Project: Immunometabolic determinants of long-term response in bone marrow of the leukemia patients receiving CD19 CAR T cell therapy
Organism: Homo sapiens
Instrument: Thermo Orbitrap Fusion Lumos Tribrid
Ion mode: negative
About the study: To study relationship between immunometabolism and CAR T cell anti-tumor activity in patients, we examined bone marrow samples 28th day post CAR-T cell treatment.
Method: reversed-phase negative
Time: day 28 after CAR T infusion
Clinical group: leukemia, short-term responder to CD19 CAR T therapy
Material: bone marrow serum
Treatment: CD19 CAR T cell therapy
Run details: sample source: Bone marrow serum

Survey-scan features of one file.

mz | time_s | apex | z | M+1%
728.769 | 414 | 9.3e5 | 2 | 71
233.013 | 414 | 3.3e5 | - | -
439.064 | 414 | 2.0e5 | - | -
497.204 | 415 | 2.0e5 | - | -
459.151 | 415 | 2.8e5 | - | -
379.161 | 415 | 2.6e5 | - | -
233.043 | 416 | 6.0e5 | - | -
121.066 | 416 | 4.6e5 | - | -
119.050 | 416 | 2.5e5 | - | -
187.038 | 416 | 2.2e5 | - | -
355.984 | 416 | 2.0e5 | - | -
445.154 | 417 | 7.7e5 | 1 | 20
439.161 | 417 | 5.7e5 | 1 | 22
184.098 | 417 | 1.2e6 | - | -
502.128 | 417 | 3.6e5 | - | -
369.083 | 418 | 9.7e5 | 1 | 17
194.016 | 418 | 6.4e5 | - | -
412.095 | 418 | 5.6e5 | - | -
185.082 | 418 | 5.5e5 | - | -
219.845 | 418 | 4.7e5 | - | -
178.994 | 418 | 3.7e5 | - | -
599.252 | 418 | 2.2e5 | - | -
265.851 | 418 | 1.9e5 | - | -
538.139 | 419 | 6.9e5 | 1 | 25
679.780 | 419 | 6.4e5 | 2 | 56
206.082 | 420 | 7.6e5 | - | -
207.086 | 420 | 5.4e5 | - | -
221.842 | 420 | 3.0e5 | - | -
164.927 | 420 | 2.1e5 | - | -
273.098 | 420 | 2.0e5 | - | -
285.908 | 420 | 1.9e5 | - | -
304.021 | 421 | 1.2e6 | 1 | 12
317.114 | 421 | 1.0e6 | - | -
268.040 | 421 | 6.3e5 | - | -
365.197 | 421 | 3.8e5 | - | -
624.194 | 421 | 3.3e5 | - | -
273.124 | 421 | 3.0e5 | - | -
217.108 | 422 | 4.6e5 | - | -
347.997 | 422 | 3.0e5 | - | -
185.028 | 422 | 2.7e5 | - | -
164.035 | 422 | 2.1e5 | - | -
687.710 | 422 | 8.5e5 | 2 | 98
692.218 | 422 | 7.1e5 | 2 | 67
683.236 | 422 | 5.4e5 | 2 | 73
680.228 | 422 | 4.2e5 | 2 | 74
363.166 | 422 | 3.2e5 | - | -
691.219 | 422 | 2.0e5 | 2 | 83
1323.513 | 423 | 1.3e6 | 1 | 68
153.019 | 423 | 9.8e5 | - | -
121.044 | 423 | 4.6e5 | - | -
370.096 | 423 | 3.9e5 | - | -
211.098 | 423 | 3.7e5 | - | -
394.054 | 423 | 3.0e5 | - | -
178.296 | 423 | 2.7e5 | - | -
703.209 | 423 | 2.6e5 | 2 | 60
383.098 | 423 | 2.5e5 | - | -
453.177 | 423 | 2.2e5 | - | -
540.135 | 424 | 1.3e6 | 1 | 23
506.113 | 425 | 9.2e5 | 1 | 23
236.093 | 425 | 8.5e5 | - | -
245.093 | 425 | 3.1e5 | - | -
272.054 | 426 | 4.5e5 | - | -
224.062 | 426 | 4.4e5 | - | -
179.035 | 426 | 2.4e5 | - | -
158.061 | 426 | 2.0e5 | - | -
715.746 | 426 | 1.0e6 | 2 | 75
145.931 | 426 | 8.3e5 | - | -
734.219 | 426 | 7.5e5 | 2 | 87
727.736 | 426 | 7.5e5 | 2 | 76
718.727 | 426 | 5.6e5 | 2 | 79
261.134 | 426 | 5.2e5 | - | -
127.076 | 426 | 4.6e5 | - | -
726.737 | 426 | 4.5e5 | 2 | 69
738.727 | 426 | 3.4e5 | 2 | 91
229.108 | 426 | 2.1e5 | - | -
718.754 | 427 | 1.2e6 | 2 | 80
130.993 | 427 | 6.5e5 | - | -
146.939 | 427 | 5.4e5 | - | -
115.921 | 427 | 4.1e5 | - | -
393.050 | 427 | 3.7e5 | - | -
219.064 | 427 | 5.2e5 | - | -
153.092 | 427 | 3.3e5 | - | -
317.114 | 429 | 8.7e5 | 1 | 19
425.146 | 429 | 2.3e5 | - | -
265.085 | 429 | 1.9e5 | - | -
414.992 | 429 | 8.8e5 | 1 | 21
270.069 | 429 | 5.4e5 | - | -
378.002 | 429 | 4.7e5 | 1 | 21
506.112 | 429 | 4.6e5 | - | -
260.041 | 429 | 4.2e5 | - | -
364.086 | 429 | 2.0e5 | - | -
231.124 | 429 | 1.9e5 | - | -
507.149 | 430 | 2.0e5 | - | -
413.066 | 430 | 2.8e5 | - | -
313.093 | 430 | 2.7e5 | - | -
524.140 | 431 | 1.1e6 | 1 | 25
528.135 | 431 | 5.6e5 | 1 | 30
273.124 | 431 | 4.2e5 | 1 | 17
255.114 | 431 | 3.9e5 | - | -
202.042 | 431 | 3.6e5 | - | -
378.074 | 431 | 2.3e5 | - | -
208.973 | 431 | 9.8e5 | - | -
325.093 | 431 | 7.9e5 | - | -
199.098 | 433 | 2.7e5 | - | -
1258.463 | 433 | 1.1e6 | 1 | 57
647.703 | 433 | 7.0e5 | 2 | 83
525.234 | 433 | 6.1e5 | - | -
662.684 | 433 | 4.9e5 | - | -
659.692 | 433 | 4.7e5 | 2 | 95
194.989 | 433 | 4.2e5 | - | -
257.103 | 433 | 4.1e5 | - | -
343.140 | 433 | 3.5e5 | - | -
223.020 | 433 | 3.0e5 | - | -
144.923 | 433 | 2.5e5 | - | -
224.999 | 433 | 2.3e5 | - | -
313.032 | 433 | 2.2e5 | - | -
251.015 | 433 | 2.2e5 | - | -
146.987 | 433 | 2.1e5 | - | -
207.008 | 433 | 1.9e5 | - | -
543.281 | 434 | 1.2e6 | 1 | 27
655.184 | 434 | 7.0e5 | 2 | 86
173.082 | 434 | 4.8e5 | - | -
267.009 | 434 | 4.3e5 | - | -
134.895 | 434 | 3.7e5 | - | -
692.689 | 434 | 2.6e5 | - | -
281.025 | 434 | 2.3e5 | - | -
236.999 | 434 | 2.2e5 | - | -
197.808 | 434 | 2.1e5 | - | -
146.961 | 434 | 1.9e5 | - | -
280.040 | 434 | 5.5e5 | - | -
190.928 | 435 | 6.2e5 | - | -
320.032 | 435 | 4.8e5 | - | -
158.979 | 435 | 4.5e5 | - | -
351.970 | 435 | 4.1e5 | - | -
377.918 | 435 | 3.4e5 | - | -
595.067 | 435 | 3.1e5 | - | -
405.177 | 435 | 3.0e5 | - | -
251.037 | 435 | 2.7e5 | - | -
379.915 | 435 | 2.5e5 | - | -
388.020 | 435 | 2.3e5 | 1 | 37
242.944 | 435 | 2.3e5 | - | -
154.974 | 435 | 2.1e5 | - | -
509.239 | 436 | 5.9e5 | - | -
522.144 | 436 | 8.7e5 | - | -
239.903 | 436 | 5.9e5 | - | -
589.304 | 437 | 8.9e5 | 1 | 34
568.132 | 437 | 8.9e5 | 1 | 25
310.051 | 437 | 1.1e6 | - | -
144.046 | 437 | 8.7e5 | - | -
209.080 | 437 | 4.9e5 | - | -
273.124 | 438 | 4.5e5 | - | -
493.135 | 438 | 3.7e5 | - | -
361.058 | 438 | 3.7e5 | - | -
255.114 | 438 | 3.6e5 | - | -
317.114 | 439 | 3.0e5 | - | -
295.086 | 439 | 2.1e5 | - | -
554.116 | 440 | 9.8e5 | 1 | 28
345.155 | 440 | 5.5e5 | 1 | 17
494.193 | 440 | 2.6e5 | - | -
548.123 | 440 | 8.0e5 | 1 | 25
281.106 | 440 | 7.1e5 | 1 | 13
151.040 | 440 | 4.1e5 | - | -
351.218 | 440 | 3.6e5 | - | -
393.084 | 440 | 2.3e5 | - | -
528.135 | 440 | 2.2e5 | - | -
347.078 | 440 | 2.2e5 | - | -
349.202 | 441 | 6.6e5 | 1 | 21
254.995 | 441 | 3.3e5 | - | -
439.161 | 442 | 4.0e5 | - | -
323.081 | 442 | 3.2e5 | - | -
269.151 | 442 | 2.5e5 | - | -
527.287 | 442 | 2.3e5 | - | -
194.046 | 443 | 4.1e5 | - | -
437.109 | 443 | 3.2e5 | - | -
928.145 | 443 | 8.8e5 | 1 | 49
330.032 | 443 | 7.8e5 | - | -
316.037 | 443 | 7.4e5 | 1 | 14
408.049 | 443 | 7.0e5 | 1 | 15
150.056 | 443 | 6.6e5 | - | -
439.986 | 443 | 5.8e5 | - | -
679.088 | 443 | 5.5e5 | 1 | 29
673.071 | 443 | 5.2e5 | 1 | 33
539.250 | 443 | 5.0e5 | - | -
447.994 | 443 | 4.7e5 | - | -
777.133 | 443 | 4.7e5 | 1 | 36
689.043 | 443 | 4.4e5 | - | -
332.029 | 443 | 3.5e5 | - | -
484.984 | 443 | 3.0e5 | - | -
691.043 | 443 | 2.8e5 | - | -
494.193 | 443 | 2.8e5 | - | -
238.029 | 443 | 2.5e5 | - | -
469.976 | 443 | 2.5e5 | - | -
515.981 | 443 | 2.2e5 | - | -
352.014 | 444 | 7.5e5 | - | -
424.014 | 444 | 7.2e5 | 1 | 14
178.297 | 444 | 4.4e5 | - | -
357.051 | 444 | 4.1e5 | - | -
441.986 | 444 | 3.4e5 | - | -
433.973 | 444 | 2.9e5 | - | -
411.991 | 444 | 2.6e5 | - | -
